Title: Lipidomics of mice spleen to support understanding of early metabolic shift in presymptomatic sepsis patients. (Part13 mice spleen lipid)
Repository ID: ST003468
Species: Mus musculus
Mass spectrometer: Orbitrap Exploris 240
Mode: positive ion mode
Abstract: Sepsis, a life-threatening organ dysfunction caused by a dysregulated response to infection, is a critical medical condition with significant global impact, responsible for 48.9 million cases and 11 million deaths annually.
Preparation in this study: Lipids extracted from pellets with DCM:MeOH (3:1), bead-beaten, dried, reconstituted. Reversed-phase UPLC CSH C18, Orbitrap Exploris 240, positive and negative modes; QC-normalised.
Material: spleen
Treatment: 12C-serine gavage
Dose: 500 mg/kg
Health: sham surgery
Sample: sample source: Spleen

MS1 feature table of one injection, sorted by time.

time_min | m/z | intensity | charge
2.43 | 575.105 | 1.5e6 | 1
2.43 | 228.196 | 7.4e5 | 1
2.43 | 431.384 | 7.1e5 | 1
2.43 | 598.222 | 6.6e5 | -
2.44 | 459.416 | 8.8e5 | 1
2.47 | 484.436 | 6.3e5 | 1
2.50 | 704.192 | 1.5e6 | 1
2.55 | 614.143 | 2.7e6 | 1
2.55 | 597.116 | 2.1e6 | 1
2.55 | 642.174 | 6.4e5 | 1
2.60 | 469.081 | 3.1e6 | 1
2.60 | 447.099 | 2.9e6 | 1
2.60 | 429.089 | 2.1e6 | 1
2.60 | 464.126 | 1.5e6 | 1
2.60 | 485.055 | 9.8e5 | 1
2.60 | 547.402 | 7.1e5 | 1
2.64 | 706.192 | 4.5e5 | 1
2.65 | 519.139 | 1.9e6 | 1
2.65 | 461.115 | 4.5e5 | 1
2.66 | 410.399 | 1.6e6 | 1
2.68 | 690.140 | 9.1e5 | 1
2.68 | 426.313 | 6.5e5 | 1
2.68 | 516.405 | 5.5e5 | 1
2.68 | 488.374 | 5.4e5 | 1
2.68 | 370.250 | 4.2e5 | 1
2.73 | 530.376 | 7.6e5 | 1
2.74 | 614.179 | 8.0e5 | 1
2.80 | 575.106 | 5.8e5 | 1
2.81 | 559.131 | 6.3e5 | 1
2.81 | 455.334 | 4.9e5 | 1
2.81 | 415.342 | 4.0e5 | 1
2.85 | 614.142 | 1.2e6 | -
2.85 | 616.141 | 5.0e5 | 1
2.86 | 764.159 | 6.2e5 | 1
2.90 | 391.109 | 4.5e6 | -
2.91 | 642.210 | 4.7e6 | 1
2.91 | 653.122 | 2.4e6 | -
2.92 | 577.126 | 4.0e6 | -
2.92 | 430.090 | 3.8e6 | -
2.92 | 637.148 | 3.2e6 | -
2.92 | 281.052 | 2.7e6 | -
2.92 | 227.040 | 2.6e6 | -
2.93 | 227.022 | 5.2e6 | -
2.93 | 359.028 | 5.0e6 | -
2.93 | 375.097 | 3.3e6 | -
2.93 | 315.093 | 2.4e6 | -
2.93 | 227.450 | 2.0e6 | -
2.94 | 652.123 | 4.7e6 | -
2.94 | 655.205 | 3.0e6 | -
2.94 | 672.204 | 2.5e6 | -
2.95 | 248.059 | 4.2e6 | -
2.95 | 207.033 | 3.3e6 | -
2.97 | 628.088 | 2.1e6 | -
2.99 | 443.268 | 1.2e6 | -
3.00 | 765.161 | 1.1e6 | -
3.02 | 224.068 | 8.0e5 | -
3.03 | 579.105 | 1.9e6 | -
3.03 | 747.592 | 1.4e6 | -
3.03 | 597.117 | 1.4e6 | -
3.03 | 515.329 | 1.3e6 | 1
3.03 | 312.362 | 1.2e6 | -
3.03 | 310.310 | 9.6e5 | -
3.03 | 367.227 | 9.2e5 | -
3.03 | 371.240 | 4.9e5 | -
3.04 | 588.418 | 1.3e6 | -
3.04 | 385.117 | 4.8e5 | -
3.04 | 299.079 | 4.1e5 | -
3.05 | 642.174 | 1.3e6 | 1
3.06 | 659.482 | 4.3e5 | -
3.08 | 716.192 | 5.2e5 | -
3.09 | 688.162 | 3.6e6 | 1
3.09 | 671.135 | 2.5e6 | 1
3.09 | 582.207 | 9.4e5 | 1
3.09 | 653.125 | 9.2e5 | 1
3.09 | 778.212 | 7.8e5 | 1
3.09 | 744.224 | 6.8e5 | 1
3.10 | 820.222 | 7.2e5 | 1
3.10 | 559.131 | 5.7e5 | -
3.10 | 637.468 | 4.3e5 | 2
3.12 | 792.191 | 9.4e5 | -
3.12 | 994.491 | 6.6e5 | 1
3.13 | 764.159 | 4.1e6 | 1
3.13 | 729.122 | 7.9e5 | -
3.13 | 730.123 | 6.3e5 | 1
3.13 | 615.456 | 4.0e5 | 2
3.13 | 429.279 | 3.8e5 | -
3.14 | 464.162 | 1.0e6 | 1
3.14 | 760.647 | 5.8e5 | 1
3.14 | 370.368 | 3.9e5 | -
3.14 | 453.254 | 3.8e5 | -
3.14 | 790.558 | 3.8e5 | -
3.15 | 557.443 | 6.0e6 | 2
3.15 | 739.606 | 5.8e6 | 1
3.15 | 443.268 | 3.8e6 | 1
3.15 | 741.640 | 3.3e6 | -
3.15 | 763.565 | 3.0e6 | 1
3.15 | 736.597 | 2.7e6 | 2
3.15 | 746.595 | 2.5e6 | -
3.15 | 769.575 | 2.5e6 | 1
3.15 | 770.535 | 1.7e6 | 1
3.15 | 741.582 | 1.5e6 | 1
3.15 | 818.566 | 1.3e6 | 1
3.15 | 1121.865 | 8.4e5 | -
3.15 | 785.598 | 7.7e5 | 1
3.15 | 768.578 | 6.2e5 | -
3.15 | 762.570 | 5.9e5 | -
3.15 | 853.539 | 5.7e5 | 1
3.15 | 376.342 | 4.7e5 | -
3.15 | 825.535 | 3.9e5 | 1
3.16 | 359.316 | 2.8e6 | 1
3.16 | 341.305 | 2.5e6 | 1
3.16 | 397.272 | 1.7e6 | 1
3.16 | 791.548 | 1.7e6 | 1
3.16 | 840.158 | 8.7e5 | 1
3.16 | 427.290 | 5.3e5 | 1
3.16 | 741.092 | 4.9e5 | -
3.16 | 785.548 | 3.8e5 | 1
3.17 | 371.240 | 7.0e5 | 1
3.17 | 768.652 | 5.6e5 | -
3.17 | 449.097 | 4.7e5 | -
3.18 | 690.139 | 4.7e6 | 1
3.18 | 357.049 | 1.2e6 | 1
3.18 | 373.081 | 1.1e6 | 1
3.18 | 310.310 | 7.1e5 | -
3.19 | 770.668 | 1.4e6 | 1
3.19 | 336.326 | 1.3e6 | -
3.19 | 431.068 | 1.2e6 | -
3.19 | 798.700 | 1.1e6 | 1
3.19 | 511.256 | 9.0e5 | 1
3.19 | 706.171 | 7.1e5 | -
3.19 | 525.130 | 4.3e5 | -
3.19 | 695.097 | 4.0e5 | -
3.19 | 610.488 | 3.9e5 | -
3.19 | 526.127 | 3.7e5 | -
3.20 | 595.158 | 2.7e6 | 1
3.20 | 597.116 | 2.0e6 | 1
3.20 | 579.105 | 1.6e6 | -
3.20 | 659.226 | 8.9e5 | -
3.20 | 657.192 | 5.3e5 | -
3.20 | 718.172 | 4.8e5 | -
3.21 | 594.158 | 4.0e6 | -
3.21 | 642.175 | 2.4e6 | 1
3.21 | 580.106 | 1.0e6 | 1
3.21 | 656.191 | 7.5e5 | -
3.21 | 633.149 | 5.0e5 | -
3.22 | 564.251 | 2.9e6 | 1
3.22 | 543.133 | 1.3e6 | 1
3.23 | 449.115 | 6.1e6 | 1
3.23 | 658.202 | 3.4e6 | 1
3.23 | 359.029 | 2.6e6 | 1
3.23 | 203.086 | 1.4e6 | -
3.23 | 462.147 | 8.0e5 | -
3.23 | 527.160 | 7.4e5 | -
3.23 | 341.018 | 6.8e5 | -
3.23 | 536.220 | 6.3e5 | -
3.23 | 207.034 | 4.2e5 | -
3.24 | 635.128 | 2.5e6 | 1
3.24 | 686.235 | 1.8e6 | 1
3.24 | 672.219 | 1.7e6 | 1
3.24 | 651.101 | 1.2e6 | 1
3.24 | 281.053 | 6.3e5 | -
3.24 | 360.362 | 6.2e5 | -
3.24 | 413.266 | 5.6e5 | -
3.24 | 433.084 | 4.2e5 | -
3.26 | 631.174 | 6.0e6 | -
3.26 | 632.170 | 4.6e6 | 1
3.26 | 391.284 | 2.2e6 | -
3.26 | 595.133 | 2.1e6 | -
3.26 | 523.096 | 1.7e6 | 1
3.26 | 464.373 | 1.6e6 | 1
3.26 | 324.362 | 7.5e5 | -
3.27 | 582.208 | 4.0e6 | 1
3.27 | 415.037 | 3.2e6 | 1
3.27 | 559.131 | 2.9e6 | 1
3.27 | 537.148 | 2.8e6 | -
3.27 | 621.102 | 9.6e5 | 1
3.27 | 536.165 | 8.1e5 | -
3.27 | 580.193 | 6.2e5 | -
3.27 | 436.342 | 5.7e5 | -
3.27 | 976.534 | 5.6e5 | 1
3.27 | 579.197 | 5.5e5 | -
3.28 | 575.105 | 2.6e6 | 1
3.28 | 596.223 | 2.4e6 | 1
3.28 | 431.068 | 1.4e6 | 1
3.28 | 834.274 | 5.0e5 | 1
3.28 | 489.055 | 4.7e5 | -
3.28 | 806.243 | 4.1e5 | -
3.28 | 807.244 | 3.9e5 | -
3.29 | 778.211 | 5.2e6 | 1
3.29 | 521.117 | 4.2e6 | 1
3.29 | 505.086 | 1.5e6 | 1
3.29 | 552.161 | 8.5e5 | 1
3.29 | 684.257 | 8.5e5 | 1
3.29 | 470.421 | 8.5e5 | -
3.29 | 614.169 | 6.3e5 | -
3.29 | 642.210 | 6.0e5 | -
3.30 | 632.193 | 1.9e6 | 1
3.30 | 764.159 | 1.4e6 | 1
3.30 | 633.150 | 1.1e6 | 1
3.30 | 649.124 | 1.1e6 | 1
